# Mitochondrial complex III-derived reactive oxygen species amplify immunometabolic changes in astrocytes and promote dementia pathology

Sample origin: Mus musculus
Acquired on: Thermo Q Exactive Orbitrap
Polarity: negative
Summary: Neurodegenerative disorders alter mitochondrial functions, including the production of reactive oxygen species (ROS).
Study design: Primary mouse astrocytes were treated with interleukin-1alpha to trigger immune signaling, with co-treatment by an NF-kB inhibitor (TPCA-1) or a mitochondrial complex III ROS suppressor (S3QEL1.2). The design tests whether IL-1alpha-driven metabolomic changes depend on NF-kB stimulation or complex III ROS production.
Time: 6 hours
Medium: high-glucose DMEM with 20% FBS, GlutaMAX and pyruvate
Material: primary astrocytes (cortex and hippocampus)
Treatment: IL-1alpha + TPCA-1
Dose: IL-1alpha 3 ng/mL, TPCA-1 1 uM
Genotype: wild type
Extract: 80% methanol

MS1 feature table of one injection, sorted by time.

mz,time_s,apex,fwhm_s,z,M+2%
154.012,703,1.5e5,12,-,-
305.995,703,1.3e5,15,-,-
214.033,703,1.2e5,12,-,-
132.071,703,8.2e4,10,-,-
269.941,703,7.3e4,25,-,-
191.986,703,4.7e4,11,-,-
122.033,703,3.6e4,28,-,-
265.067,703,3.5e4,5,-,-
428.057,704,1.2e5,9,1,-
236.015,704,6.7e4,12,-,-
296.023,704,6.1e4,16,-,-
407.011,704,6.0e4,9,-,-
211.970,704,3.9e4,7,-,-
185.118,704,3.3e4,10,-,-
251.976,704,3.3e4,5,-,-
179.014,706,1.5e5,71,-,-
213.017,706,5.9e4,23,-,-
89.036,706,4.0e4,12,-,-
317.047,706,3.9e4,6,-,-
216.018,706,3.9e4,7,-,-
243.062,707,1.5e5,15,-,-
195.906,707,1.4e5,47,-,-
157.050,707,1.3e5,17,-,-
131.071,707,5.1e4,23,-,-
216.013,707,4.2e4,23,-,-
168.944,707,4.0e4,11,-,-
142.014,707,3.8e4,19,-,-
196.903,707,3.7e4,19,-,-
406.901,707,3.4e4,6,-,-
227.201,707,3.3e4,13,-,-
165.019,708,3.9e5,21,1,-
300.048,708,3.3e5,23,-,-
248.077,708,1.5e5,15,-,-
580.121,708,1.4e5,15,1,-
210.931,708,1.4e5,17,-,-
99.045,708,1.1e5,31,-,-
246.062,708,9.4e4,12,-,-
330.996,708,8.9e4,9,-,-
317.059,708,8.9e4,10,-,-
192.988,708,6.9e4,12,-,-
168.836,708,6.4e4,9,-,-
172.830,708,6.2e4,10,-,-
372.963,708,5.7e4,10,-,-
302.037,708,5.5e4,7,-,-
192.911,708,5.3e4,43,-,-
281.999,708,5.3e4,6,-,-
149.024,708,4.9e4,50,-,-
114.936,708,4.7e4,32,-,-
447.002,708,4.6e4,9,-,-
569.063,708,4.5e4,7,-,-
208.028,708,4.2e4,15,-,-
602.102,708,4.1e4,9,-,-
186.041,708,3.7e4,33,-,-
371.014,708,3.6e4,6,-,-
222.070,708,3.5e4,15,-,-
130.039,708,3.4e4,9,-,-
524.979,708,3.2e4,6,-,-
208.934,709,4.0e5,16,-,-
170.833,709,1.1e5,12,-,-
342.995,709,8.7e4,13,-,-
547.083,709,8.3e4,9,-,-
458.068,709,5.4e4,6,-,-
225.049,709,5.3e4,9,-,-
390.071,709,4.6e4,10,-,-
92.025,709,3.2e4,18,-,-
121.029,711,3.7e5,407,-,-
202.026,711,3.0e5,80,-,-
343.991,711,2.9e5,19,1,-
132.041,711,2.1e5,13,-,-
185.056,711,1.8e5,18,-,-
355.041,711,1.6e5,10,-,-
184.022,711,1.2e5,11,-,-
392.996,711,6.6e4,11,-,-
449.092,711,5.7e4,6,-,-
219.999,711,5.6e4,9,-,-
355.028,711,5.3e4,10,-,-
150.056,711,5.2e4,33,-,-
436.085,711,4.8e4,6,-,-
233.154,711,4.5e4,56,-,-
461.083,711,4.5e4,18,-,-
172.098,711,3.5e4,9,-,-
175.047,712,3.0e5,15,-,-
265.018,712,2.8e5,13,-,-
436.038,712,8.8e4,9,-,-
295.030,712,8.5e4,7,-,-
136.991,712,7.6e4,87,-,-
94.030,712,7.4e4,57,-,-
244.031,712,6.8e4,11,-,-
119.025,712,5.4e4,4,-,-
253.092,712,3.4e4,17,-,-
268.011,712,3.4e4,7,-,-
382.100,713,2.1e5,11,1,-
99.020,713,1.9e5,101,-,-
204.051,713,1.8e5,12,-,-
293.010,713,7.9e4,12,-,-
117.929,713,7.9e4,23,-,-
100.040,713,7.6e4,39,-,-
224.067,713,6.7e4,13,-,-
205.071,713,6.4e4,29,-,-
163.039,713,5.8e4,24,-,-
